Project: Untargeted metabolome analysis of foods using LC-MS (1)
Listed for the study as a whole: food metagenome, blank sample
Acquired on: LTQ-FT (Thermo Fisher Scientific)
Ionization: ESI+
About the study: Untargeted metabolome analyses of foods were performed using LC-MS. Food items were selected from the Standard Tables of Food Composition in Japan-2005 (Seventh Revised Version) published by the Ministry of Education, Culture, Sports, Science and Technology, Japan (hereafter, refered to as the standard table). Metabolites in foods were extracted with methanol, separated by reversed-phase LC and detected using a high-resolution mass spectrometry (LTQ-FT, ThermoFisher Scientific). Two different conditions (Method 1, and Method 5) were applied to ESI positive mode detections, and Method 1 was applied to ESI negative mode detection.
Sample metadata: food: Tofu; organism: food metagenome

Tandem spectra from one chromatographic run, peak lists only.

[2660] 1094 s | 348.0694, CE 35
# MAIN PEAKS, 15-100%
136.0262

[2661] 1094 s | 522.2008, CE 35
# MAIN PEAKS, 15-100%
324.6682 / 342.2361 / 343.0225 / 398.0023 / 428.8906 / 486.9916 / 504.5048 / 505.1299
# OTHER PEAKS, 0-15%
284.0469 / 385.1589 / 417.5076 / 455.4587 / 505.7996

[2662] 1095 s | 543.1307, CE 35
# MAIN PEAKS, 15-100%
381.1094
# OTHER PEAKS, 0-15%
335.8530 / 397.0673 / 497.2024

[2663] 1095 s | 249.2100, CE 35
# MAIN PEAKS, 15-100%
114.8966 / 172.9566 / 230.8554
# OTHER PEAKS, 0-15%
175.1301 / 193.1003 / 202.9613

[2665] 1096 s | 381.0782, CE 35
# MAIN PEAKS, 15-100%
201.0023 / 218.9505 / 248.0597 / 336.2302 / 363.1981 / 372.6643
# OTHER PEAKS, 0-15%
147.1035 / 245.0498 / 333.0820 / 334.9607 / 339.1790 / 340.0376 / 345.3800 / 349.8980 / 350.7935 / 361.1451

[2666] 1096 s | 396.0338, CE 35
# MAIN PEAKS, 15-100%
276.0263 / 293.2872 / 306.0615 / 335.7874 / 355.3546
# OTHER PEAKS, 0-15%
156.0129 / 263.9194 / 302.2969 / 340.1693 / 348.1782 / 350.0957 / 377.7443

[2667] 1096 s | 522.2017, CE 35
# MAIN PEAKS, 15-100%
288.8690 / 324.7826 / 342.2337 / 342.9686 / 481.4635 / 486.9442 / 504.8464
# OTHER PEAKS, 0-15%
197.1091 / 359.8583 / 375.3476 / 410.0416 / 421.4056 / 430.8922 / 466.9804 / 476.3676 / 480.7400

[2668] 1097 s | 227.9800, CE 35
# MAIN PEAKS, 15-100%
186.9102
# OTHER PEAKS, 0-15%
210.0858

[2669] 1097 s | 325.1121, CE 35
# MAIN PEAKS, 15-100%
268.1483 / 269.1635

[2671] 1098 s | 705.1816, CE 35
# MAIN PEAKS, 15-100%
543.2603

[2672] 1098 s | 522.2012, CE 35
# MAIN PEAKS, 15-100%
325.0018 / 342.3150 / 343.0328 / 486.4849 / 504.9907
# OTHER PEAKS, 0-15%
163.0338 / 271.0620 / 328.2053 / 370.3849 / 404.3735 / 425.4283 / 487.1776 / 503.8079

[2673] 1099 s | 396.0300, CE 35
# MAIN PEAKS, 15-100%
276.1238 / 306.0367 / 377.8269
# OTHER PEAKS, 0-15%
155.9556 / 263.1610 / 294.1538 / 298.2021 / 314.6614 / 336.1315 / 355.3304

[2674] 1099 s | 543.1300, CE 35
# MAIN PEAKS, 15-100%
381.1687
# OTHER PEAKS, 0-15%
380.0308 / 396.3751 / 403.1567 / 453.2529 / 523.9462 / 524.8071

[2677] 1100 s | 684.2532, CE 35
# MAIN PEAKS, 15-100%
324.9180 / 486.8644 / 504.8158
# OTHER PEAKS, 0-15%
271.0593 / 324.3159 / 342.8977 / 489.4755 / 585.4744 / 644.9952 / 648.2379 / 665.5705

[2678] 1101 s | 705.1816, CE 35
# MAIN PEAKS, 15-100%
543.2560

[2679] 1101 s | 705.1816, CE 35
# MAIN PEAKS, 15-100%
543.1905 / 544.2333

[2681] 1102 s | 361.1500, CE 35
# MAIN PEAKS, 15-100%
280.0807 / 325.9534 / 343.9987
# OTHER PEAKS, 0-15%
199.0183 / 271.0502 / 325.3511 / 343.1510

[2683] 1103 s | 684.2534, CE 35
# MAIN PEAKS, 15-100%
324.8137 / 486.8502 / 504.9045 / 666.9659
# OTHER PEAKS, 0-15%
343.0842 / 476.2245 / 521.2247 / 541.9856 / 585.1329 / 648.1968

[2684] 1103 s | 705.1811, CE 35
# MAIN PEAKS, 15-100%
543.2387

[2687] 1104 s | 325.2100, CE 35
# MAIN PEAKS, 15-100%
268.1953 / 269.2044
# OTHER PEAKS, 0-15%
162.9277

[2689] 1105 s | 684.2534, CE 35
# MAIN PEAKS, 15-100%
324.8817 / 486.8173 / 504.8895 / 638.1326
# OTHER PEAKS, 0-15%
306.8694 / 343.1497 / 401.1815 / 429.2806 / 466.9849 / 674.5323

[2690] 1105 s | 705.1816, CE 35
# MAIN PEAKS, 15-100%
543.1734 / 544.2577

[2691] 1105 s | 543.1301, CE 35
# MAIN PEAKS, 15-100%
381.1484
# OTHER PEAKS, 0-15%
321.1587 / 370.9551 / 397.0972 / 434.8666 / 437.0026 / 494.5228 / 496.9857 / 524.2728 / 532.1633

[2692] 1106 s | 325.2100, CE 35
# MAIN PEAKS, 15-100%
269.1927
# OTHER PEAKS, 0-15%
163.0457

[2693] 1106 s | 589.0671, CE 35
# MAIN PEAKS, 15-100%
336.9304 / 396.8970 / 409.0847 / 427.0271
# OTHER PEAKS, 0-15%
277.0042 / 307.0634 / 367.0069 / 390.9548 / 528.8520 / 543.1723 / 545.1841 / 571.0478

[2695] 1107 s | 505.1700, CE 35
# MAIN PEAKS, 15-100%
324.9462 / 342.9012 / 486.8017
# OTHER PEAKS, 0-15%
387.2588 / 431.0191 / 445.7865 / 447.1786 / 469.1113 / 485.2064 / 487.4561 / 491.0478

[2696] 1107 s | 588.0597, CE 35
# MAIN PEAKS, 15-100%
425.9095 / 544.0629
# OTHER PEAKS, 0-15%
382.0537 / 425.0313

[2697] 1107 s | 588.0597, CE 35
# MAIN PEAKS, 15-100%
336.9134 / 366.9315 / 397.0867 / 408.9772 / 426.9479 / 545.0240
# OTHER PEAKS, 0-15%
277.0424 / 306.7681 / 319.3115 / 391.0526 / 570.8269

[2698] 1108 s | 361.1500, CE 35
# MAIN PEAKS, 15-100%
280.0424 / 343.0797 / 343.9626
# OTHER PEAKS, 0-15%
144.9407 / 162.8833 / 220.0401 / 270.9472 / 326.2030

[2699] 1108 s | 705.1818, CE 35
# MAIN PEAKS, 15-100%
543.1732 / 544.2571
